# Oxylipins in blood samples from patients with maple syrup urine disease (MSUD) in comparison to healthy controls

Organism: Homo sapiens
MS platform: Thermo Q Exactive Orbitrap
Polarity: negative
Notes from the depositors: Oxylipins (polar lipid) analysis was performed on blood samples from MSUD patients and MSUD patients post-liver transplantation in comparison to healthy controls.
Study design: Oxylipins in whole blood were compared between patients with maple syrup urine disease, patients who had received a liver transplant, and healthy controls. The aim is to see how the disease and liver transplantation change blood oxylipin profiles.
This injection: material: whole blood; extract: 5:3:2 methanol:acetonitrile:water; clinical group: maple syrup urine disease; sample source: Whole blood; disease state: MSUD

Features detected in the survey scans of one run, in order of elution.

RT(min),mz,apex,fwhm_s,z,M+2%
2.68,139.112,6.3e4,5,-,-
2.68,249.978,6.1e4,92,-,-
2.68,205.123,1.3e5,3,-,-
2.68,211.134,1.3e5,4,-,-
2.68,207.139,9.7e4,2,-,-
2.68,521.203,7.3e4,3,-,-
2.69,165.128,2.6e5,4,1,-
2.69,223.134,1.9e5,3,-,-
2.69,314.143,1.0e5,3,1,-
2.69,427.216,9.9e4,4,-,-
2.70,203.128,1.0e5,3,-,-
2.70,195.138,6.0e4,5,-,-
2.70,247.134,9.7e4,3,-,-
2.70,375.120,5.5e4,2,-,-
2.71,273.135,2.2e5,12,1,-
2.71,327.135,1.6e5,2,-,-
2.71,474.228,1.6e5,5,1,-
2.71,532.234,1.1e5,4,1,-
2.71,191.107,9.0e4,17,-,-
2.71,490.223,5.2e4,6,-,-
2.71,329.115,2.1e5,3,1,-
2.71,307.119,6.6e4,2,-,-
2.71,401.200,6.5e4,7,-,-
2.71,583.313,6.1e4,1,-,-
2.72,210.113,2.4e5,4,-,-
2.72,221.118,1.4e5,3,-,-
2.72,413.218,7.9e4,28,-,-
2.72,257.819,5.4e4,39,-,-
2.72,528.238,5.3e4,3,-,-
2.73,209.118,2.7e5,19,1,-
2.73,373.141,3.4e5,3,1,-
2.73,674.322,2.3e5,4,1,-
2.75,192.066,3.9e5,3,1,-
2.75,160.975,2.0e5,5,-,-
2.76,472.213,3.8e5,6,1,-
2.76,343.130,2.1e5,3,-,-
2.76,371.125,1.3e5,3,-,-
2.76,639.247,1.2e5,2,-,-
2.76,313.202,1.0e5,8,-,-
2.76,387.239,9.2e4,3,-,-
2.76,629.226,7.7e4,3,-,-
2.76,514.278,6.7e4,2,-,-
2.76,472.662,6.5e4,6,-,-
2.76,283.109,6.4e4,3,-,-
2.76,255.822,6.1e4,34,-,-
2.76,638.274,1.0e5,3,-,-
2.76,181.123,8.8e4,7,-,-
2.77,115.075,2.1e5,5,-,-
2.77,337.143,1.5e5,3,-,-
2.77,229.108,8.4e4,4,-,-
2.77,297.096,6.1e4,3,-,-
2.78,310.164,2.7e5,4,1,-
2.78,515.227,8.4e4,6,-,-
2.78,775.680,6.2e4,2,-,-
2.78,315.218,6.1e4,3,-,-
2.78,159.102,3.5e5,4,1,-
2.78,474.229,9.5e4,3,-,-
2.79,341.101,3.5e5,3,1,-
2.79,225.074,8.3e4,6,-,-
2.79,176.959,7.1e4,91,-,-
2.79,403.071,6.1e4,2,-,-
2.81,160.975,2.1e5,7,-,-
2.81,536.205,5.8e4,10,-,-
2.81,431.229,5.8e4,7,-,-
2.81,514.223,2.8e5,7,-,-
2.81,327.652,7.0e4,3,-,-
2.82,522.189,2.1e5,3,1,-
2.82,413.255,1.7e5,6,-,-
2.82,437.216,1.5e5,7,1,-
2.82,590.238,6.1e4,3,-,-
2.83,583.313,8.6e4,3,-,-
2.83,130.982,2.9e5,164,1,-
2.84,141.091,3.0e5,4,-,-
2.84,251.096,1.2e5,9,-,-
2.84,464.302,9.1e4,2,-,-
2.84,215.051,7.5e4,10,-,-
2.84,281.101,6.0e4,4,-,-
2.84,268.983,9.6e4,4,-,-
2.86,343.130,8.3e4,3,-,-
2.87,254.623,5.0e5,5,2,-
2.87,510.253,2.5e5,5,1,-
2.87,445.245,2.1e5,29,1,-
2.87,592.253,1.1e5,4,1,-
2.87,574.280,8.2e4,13,-,-
2.87,636.316,7.5e4,3,-,-
2.88,265.145,3.4e5,7,1,-
2.88,249.113,1.9e5,3,-,-
2.88,320.117,6.5e4,3,-,-
2.88,530.218,5.7e4,5,-,-
2.88,371.244,2.9e5,6,1,-
2.89,528.264,4.0e5,4,1,-
2.89,239.090,3.1e5,4,1,-
2.89,263.628,2.8e5,4,2,-
2.89,301.061,1.4e5,4,-,-
2.89,195.099,8.0e4,3,-,-
2.89,285.083,7.1e4,3,-,-
2.90,549.267,6.0e4,6,-,-
2.91,125.096,1.4e5,4,-,-
2.91,670.302,9.7e4,4,-,-
2.91,280.622,2.6e5,7,2,-
2.91,139.112,1.0e5,4,-,-
2.93,437.162,2.4e5,3,1,-
2.93,565.302,9.8e4,5,-,-
2.94,160.975,2.1e5,7,-,-
2.94,156.998,8.1e4,103,-,-
2.94,313.202,6.0e4,4,-,-
2.95,160.892,4.8e5,210,-,-
2.95,618.307,1.7e5,7,1,-
2.95,640.291,6.1e4,9,-,-
2.95,273.128,5.7e4,2,-,-
2.95,372.902,5.7e4,45,-,-
2.96,241.105,8.6e4,3,-,-
2.96,399.221,8.4e4,4,-,-
2.96,328.221,8.1e4,8,-,-
2.96,283.109,1.3e5,3,-,-
2.97,466.165,1.1e5,3,-,-
2.97,467.265,6.6e4,2,-,-
2.97,327.099,9.3e4,4,-,-
2.98,514.223,1.6e5,4,1,-
2.98,583.313,1.2e5,2,1,-
2.98,600.296,5.8e4,5,-,-
2.99,567.318,3.3e5,3,1,-
2.99,524.244,8.3e4,2,-,-
3.00,327.218,4.0e5,8,-,-
3.00,570.249,8.3e4,8,-,-
3.00,498.228,7.4e4,10,-,-
3.01,213.149,2.8e5,8,1,-
3.01,343.130,1.7e5,3,-,-
3.01,264.130,1.0e5,5,-,-
3.01,289.070,9.0e4,4,-,-
3.01,550.246,7.5e4,5,-,-
3.01,165.091,6.2e4,9,-,-
3.02,613.360,1.9e5,3,1,-
3.02,211.134,1.2e5,6,-,-
3.02,497.276,7.1e4,3,-,-
3.02,263.628,3.0e5,4,-,-
3.02,656.287,1.8e5,5,-,-
3.02,365.210,1.7e5,4,-,-
3.02,253.145,1.4e5,3,-,-
3.02,387.193,1.1e5,4,-,-
3.02,492.237,9.3e4,4,-,-
3.02,290.198,9.2e4,6,-,-
3.02,465.209,8.7e4,4,-,-
3.02,459.191,8.1e4,4,-,-
3.02,681.153,7.4e4,3,-,-
3.02,538.223,5.7e4,5,-,-
3.02,427.211,5.5e4,3,-,-
3.04,193.035,1.3e5,121,-,-
3.04,113.988,6.0e4,135,-,-
3.04,299.187,5.9e4,3,-,-
3.04,255.160,5.4e4,8,-,-
3.05,251.129,1.3e5,3,-,-
3.05,129.018,7.1e4,123,-,-
3.05,657.290,5.7e4,4,-,-
3.05,378.918,5.4e4,42,-,-
3.05,229.144,3.5e5,6,1,-
3.05,708.292,1.1e5,2,1,-
3.05,714.309,9.9e4,3,-,-
3.05,474.228,8.5e4,10,-,-
3.05,722.311,7.7e4,2,-,-
3.05,352.222,6.4e4,12,-,-
3.05,692.314,6.2e4,1,-,-
3.07,395.244,9.8e4,34,-,-
3.07,567.318,2.5e5,3,1,-
3.08,465.249,3.9e5,4,1,-
3.08,596.321,1.3e5,6,1,-
3.08,147.029,8.7e4,124,-,-
3.08,484.328,6.3e4,2,-,-
3.08,241.144,2.1e5,3,-,-
3.08,295.228,8.5e4,2,-,-
3.08,341.101,6.5e4,2,-,-
3.09,459.181,4.7e5,2,1,-
3.09,543.134,4.2e5,2,1,-
3.09,427.033,4.0e5,3,1,-
3.09,287.046,3.8e5,3,1,29
3.09,337.130,3.6e5,3,1,-
3.09,377.018,3.4e5,3,-,-
3.09,549.151,3.1e5,2,1,-
3.09,239.092,3.0e5,3,1,-
3.09,378.015,2.9e5,3,-,-
3.09,223.134,2.8e5,3,-,-
3.09,173.060,2.5e5,2,-,-
3.09,327.135,2.4e5,2,-,-
3.09,527.156,2.2e5,2,1,-
3.09,202.063,2.0e5,2,-,-
3.09,411.055,1.8e5,4,1,-
3.09,175.075,1.8e5,3,-,-
3.09,313.049,1.7e5,3,-,-
3.09,367.159,1.6e5,4,1,-
3.09,611.121,1.2e5,2,1,-
3.09,349.046,1.2e5,3,-,-
3.09,349.036,1.1e5,2,-,-
3.09,349.016,1.1e5,3,-,-
3.09,379.012,1.1e5,3,-,-
3.09,561.107,1.1e5,2,-,-
3.09,184.052,1.1e5,3,-,-
3.09,495.020,1.0e5,3,-,-
3.09,355.033,1.0e5,3,-,-
3.09,466.165,9.7e4,2,-,-
3.09,512.207,9.6e4,3,-,-
3.09,618.958,9.2e4,91,-,-
3.09,275.093,8.9e4,2,-,-
3.09,596.072,8.9e4,2,-,-
3.09,445.005,8.7e4,3,-,-
3.09,562.106,8.2e4,2,-,-
3.09,595.144,8.2e4,2,-,-
3.09,446.003,7.8e4,3,-,-
3.09,329.013,7.7e4,2,-,-
3.09,333.039,7.3e4,2,-,-
3.09,141.070,7.1e4,2,-,-
3.09,627.375,7.0e4,2,-,-
3.09,161.885,6.9e4,207,-,-
3.09,373.979,6.7e4,109,-,-
3.09,184.889,6.1e4,93,-,-
3.09,617.138,6.0e4,1,-,-
3.09,733.241,5.8e4,1,-,-
3.09,563.103,5.4e4,1,-,-
3.09,429.249,5.4e4,5,-,-
3.09,433.049,1.2e5,3,-,-
3.10,511.291,3.7e5,2,1,-
3.10,343.130,2.2e5,3,-,-
3.11,188.884,1.1e5,146,-,-
3.11,222.878,6.8e4,98,-,-
3.11,188.951,6.2e4,10,-,-
3.11,443.229,5.7e4,9,-,-
3.13,508.268,9.1e4,6,-,-
3.13,464.302,2.2e5,3,-,-
3.13,256.192,6.1e4,3,-,-
3.14,221.118,3.5e5,8,1,-
3.14,289.106,6.7e4,4,-,-
3.14,207.102,5.7e4,9,-,-
3.14,160.975,2.0e5,14,-,-
3.14,405.265,7.6e4,3,-,-
3.15,195.102,9.5e4,5,-,-
3.16,242.943,4.2e5,92,-,-
3.16,297.171,7.0e4,5,-,-
3.16,427.216,6.2e4,3,-,-
3.18,443.156,1.9e5,3,-,-
3.18,295.132,1.8e5,4,-,-
3.18,180.102,5.3e4,3,-,-
3.18,631.242,3.8e5,3,1,10
3.18,395.190,3.0e5,3,1,-
3.19,129.091,8.1e4,5,-,-
3.19,215.165,7.2e4,7,-,-
3.20,315.182,2.1e5,3,1,-
3.20,253.145,2.5e5,6,1,-
3.20,295.109,2.1e5,2,-,-
3.20,153.091,1.8e5,9,-,-
3.20,209.154,1.5e5,5,-,-
3.20,542.255,1.1e5,5,1,-
3.22,509.275,7.5e4,3,-,-
3.22,325.202,6.4e4,7,-,-
3.22,232.915,5.3e4,28,-,-
3.24,156.894,4.6e5,209,-,-
3.24,159.978,2.8e5,153,1,-
3.24,304.914,2.4e5,25,-,-
3.24,226.966,2.3e5,143,-,-
3.24,131.034,1.5e5,141,-,-
3.24,191.883,1.3e5,171,-,-
3.24,193.086,1.3e5,3,-,-
3.24,594.306,1.0e5,3,1,-
3.24,497.276,9.9e4,3,-,-
3.24,397.222,9.5e4,5,-,-
3.24,294.954,7.5e4,75,-,-
3.25,161.893,2.8e5,197,-,-
3.25,173.030,2.7e5,136,-,-
3.25,180.972,1.6e5,138,-,-
3.25,239.129,1.4e5,3,-,-
3.25,178.948,1.3e5,112,-,-
3.25,630.307,1.0e5,4,1,-
3.25,387.115,7.4e4,119,-,-
3.25,592.254,6.6e4,6,-,-
3.25,272.959,6.5e4,82,-,-
3.25,372.902,6.1e4,25,-,-
3.25,636.316,5.2e4,4,-,-
3.25,499.292,9.6e4,3,-,-
3.25,297.047,8.7e4,3,-,-
3.26,403.151,1.2e5,3,-,-
3.27,446.292,1.4e5,3,1,-
3.27,417.214,7.7e4,2,-,-
3.27,209.118,1.9e5,4,-,-
3.27,627.376,1.4e5,4,1,-
3.29,158.892,2.8e5,207,-,-
3.29,267.160,1.0e5,5,-,-
3.29,506.252,6.0e4,3,-,-
3.29,203.060,3.0e5,81,-,-
3.29,548.263,2.1e5,6,1,-
3.29,351.091,1.2e5,4,-,-
3.29,217.112,9.9e4,33,-,-
3.29,550.280,7.6e4,5,-,-
3.29,187.082,6.7e4,117,-,-
3.31,173.117,2.8e5,4,1,-
3.31,288.937,2.2e5,89,-,-
3.31,397.260,8.9e4,8,-,-
3.31,576.295,6.9e4,3,-,-
3.31,255.631,5.4e4,4,-,-
3.32,310.931,1.5e5,31,-,-
3.32,295.155,7.2e4,4,-,-
3.32,479.970,5.4e4,47,-,-
3.33,594.305,6.9e4,3,-,-
3.34,318.980,3.0e5,3,-,-
3.34,362.970,1.8e5,3,-,-
3.34,498.290,9.3e4,3,-,-
3.34,670.302,5.5e4,3,-,-
3.34,312.125,5.4e4,3,-,-
3.35,244.138,1.8e5,4,1,-
3.35,190.888,9.4e4,98,-,-
3.35,421.221,9.4e4,7,-,-
3.35,476.242,6.6e4,3,-,-
3.35,378.918,6.2e4,31,-,-
3.36,446.172,1.2e5,2,-,-
3.36,389.270,1.2e5,3,-,-
3.36,427.234,8.9e4,8,-,-
3.36,295.228,6.1e4,3,-,-
3.37,275.037,5.7e4,3,-,-
3.38,285.065,1.9e5,3,-,-
3.38,265.144,1.8e5,3,1,-
3.38,301.121,1.3e5,4,-,-
3.38,297.047,1.2e5,3,-,-
3.38,193.883,8.5e4,125,-,-
3.38,311.223,3.5e5,3,1,-
3.39,459.203,2.9e5,2,1,-
3.39,532.268,1.6e5,6,1,-
3.39,349.202,9.1e4,7,-,-
3.40,463.234,1.1e5,5,1,-
3.41,190.011,6.8e4,88,-,-
3.41,581.241,5.8e4,3,-,-
3.41,639.247,5.3e4,2,-,-
3.41,513.272,3.2e5,4,-,-
3.43,495.296,5.5e4,3,-,-
3.43,602.312,2.4e5,3,1,-
3.43,534.251,1.2e5,4,1,-
3.43,540.239,7.1e4,4,-,-
3.44,446.172,1.1e5,3,1,-
3.44,437.291,6.6e4,2,-,-
3.44,283.109,1.1e5,3,-,-
3.44,241.144,9.3e4,8,-,-
3.45,183.138,1.5e5,3,-,-
3.45,313.120,9.9e4,3,-,-
3.45,285.126,6.1e4,5,-,-
3.46,449.150,3.8e5,3,1,-
3.47,164.895,2.9e5,194,-,-
3.47,187.133,2.3e5,3,1,-
3.47,194.883,2.1e5,162,-,-
3.47,165.128,7.8e4,3,-,-
3.47,625.231,7.2e4,3,1,-
3.48,556.326,9.1e4,3,-,-
3.49,159.893,4.8e5,207,-,-
3.49,311.223,4.5e5,4,1,-
3.49,270.208,2.6e5,3,1,-
3.49,355.249,1.5e5,4,1,-
3.49,179.071,1.3e5,6,-,-
3.49,141.091,9.0e4,6,-,-
3.49,190.882,8.2e4,131,-,-
3.49,146.897,5.3e4,89,-,-
3.50,165.091,1.1e5,3,-,-
3.50,327.218,1.8e5,5,1,-
3.50,192.882,1.4e5,154,-,-
3.50,325.120,9.4e4,3,-,-
3.51,255.160,1.1e5,4,-,-
3.51,297.125,9.0e4,2,-,-
3.51,526.223,7.5e4,2,-,-
3.52,321.147,8.5e4,4,-,-
3.52,309.207,2.7e5,3,1,-
3.52,567.318,7.3e4,3,-,-
3.54,565.302,1.3e5,2,1,-
3.54,655.242,1.1e5,4,-,-
3.54,425.201,8.9e4,4,-,-
3.54,491.193,8.6e4,2,-,-
3.54,498.290,8.4e4,3,-,-
3.54,178.858,6.2e4,115,-,-
3.54,446.292,6.2e4,3,-,-
3.56,211.134,1.8e5,4,-,-
3.56,177.859,6.1e4,126,-,-
3.56,512.244,6.0e4,6,-,-
3.57,407.281,1.4e5,2,-,-
3.57,453.286,1.0e5,3,-,-
3.57,413.145,8.1e4,3,2,-
3.57,249.149,6.3e4,4,-,-
3.57,174.860,5.8e4,101,-,-
3.58,247.134,1.1e5,3,-,-
3.58,611.381,5.2e4,2,-,-
3.58,389.270,1.9e5,3,1,-
3.59,267.160,2.1e5,4,1,-
3.59,325.120,9.4e4,3,-,-
3.59,212.849,5.4e4,92,-,-
3.60,333.208,1.1e5,3,-,-
3.60,601.324,9.0e4,3,-,-
3.60,492.274,5.9e4,2,-,-
3.61,357.265,2.5e5,4,1,-
3.61,160.975,1.6e5,55,-,-
3.61,594.225,6.7e4,2,-,-
3.62,205.159,1.0e5,5,-,-
3.62,437.291,5.6e4,2,-,-
3.62,505.209,5.2e5,3,1,-
3.62,602.312,1.9e5,5,1,-
3.62,515.122,1.1e5,3,-,-
3.62,527.191,6.9e4,3,-,-
3.63,153.127,5.4e4,3,-,-
3.64,239.129,4.2e5,3,1,-
